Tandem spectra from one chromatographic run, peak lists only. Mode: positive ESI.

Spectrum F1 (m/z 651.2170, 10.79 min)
mzs = [216.9257, 222.9567, 269.1368, 289.0925, 328.1242, 337.1074, 337.2534, 338.1046, 585.4062, 637.0955]
intensities = [197, 178, 190, 153, 169, 1000, 178, 314, 232, 160]

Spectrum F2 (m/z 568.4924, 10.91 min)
mzs = [135.1223, 137.0604, 166.1019, 213.9862, 223.1547, 231.1772, 249.1847, 277.1805, 310.3085, 311.3098]
intensities = [167, 575, 164, 200, 176, 191, 394, 1000, 418, 162]

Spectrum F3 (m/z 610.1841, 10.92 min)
mzs = [281.0479, 299.0619, 355.0702, 356.0739, 357.0667, 415.0336, 489.0535, 490.0559, 607.4566, 610.1807]
intensities = [151, 192, 1000, 279, 257, 231, 146, 132, 155, 168]

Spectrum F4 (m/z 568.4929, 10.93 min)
mzs = [137.0599, 183.0694, 249.1875, 267.1762, 277.1793, 278.1858, 282.2790, 299.2977, 309.1364, 310.3125]
intensities = [299, 172, 246, 179, 1000, 239, 313, 256, 187, 213]

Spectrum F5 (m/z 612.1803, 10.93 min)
mzs = [221.0848, 239.0956, 285.0132, 299.0585, 300.0598, 355.0681, 356.0712, 357.0705, 415.0359, 420.0022]
intensities = [180, 423, 383, 232, 148, 1000, 190, 195, 166, 158]

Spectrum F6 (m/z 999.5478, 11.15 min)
mzs = [337.1068, 338.1033, 349.9377, 476.3815, 587.0161, 598.7046, 685.4217, 686.4349, 800.8403, 844.1920]
intensities = [1000, 153, 126, 116, 118, 125, 279, 243, 116, 120]

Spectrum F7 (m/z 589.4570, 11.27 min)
mzs = [90.9740, 95.0844, 171.9999, 266.8535, 337.2637, 459.3096, 587.2966, 587.5511, 587.6268, 589.4600]
intensities = [109, 122, 120, 118, 123, 171, 117, 1000, 143, 268]

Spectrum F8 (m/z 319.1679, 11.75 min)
mzs = [90.9741, 107.0558, 175.0296, 211.0976, 213.1140, 251.1308, 264.1250, 278.0697, 279.1248, 319.1674]
intensities = [139, 119, 145, 143, 433, 122, 122, 130, 134, 1000]

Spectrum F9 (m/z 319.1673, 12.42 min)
mzs = [118.0675, 118.9872, 179.8619, 189.0128, 198.0856, 213.1159, 223.0959, 279.1290, 312.7354, 319.1653]
intensities = [133, 135, 143, 122, 116, 411, 122, 128, 130, 1000]

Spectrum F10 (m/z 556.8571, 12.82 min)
mzs = [80.9487, 158.9689, 181.0795, 195.0839, 216.9252, 226.9517, 337.0996, 346.1560, 352.8861, 353.1625]
intensities = [359, 692, 348, 298, 1000, 460, 510, 303, 308, 303]

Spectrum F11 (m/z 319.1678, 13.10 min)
mzs = [107.0621, 212.1080, 213.1159, 236.1055, 237.1154, 238.1101, 261.1585, 278.1409, 302.1395, 319.1683]
intensities = [210, 176, 372, 132, 143, 105, 132, 140, 134, 1000]

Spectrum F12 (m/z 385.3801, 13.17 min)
mzs = [111.1145, 117.1041, 123.0458, 140.0848, 171.0501, 191.0930, 282.1388, 287.1492, 324.3278, 325.3344]
intensities = [102, 87, 96, 86, 97, 89, 112, 89, 1000, 338]

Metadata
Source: Porites
MS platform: maXis
Study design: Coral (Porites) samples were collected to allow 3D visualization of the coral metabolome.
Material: coral tissue
Title: 3D Coral Metabolomics
Repository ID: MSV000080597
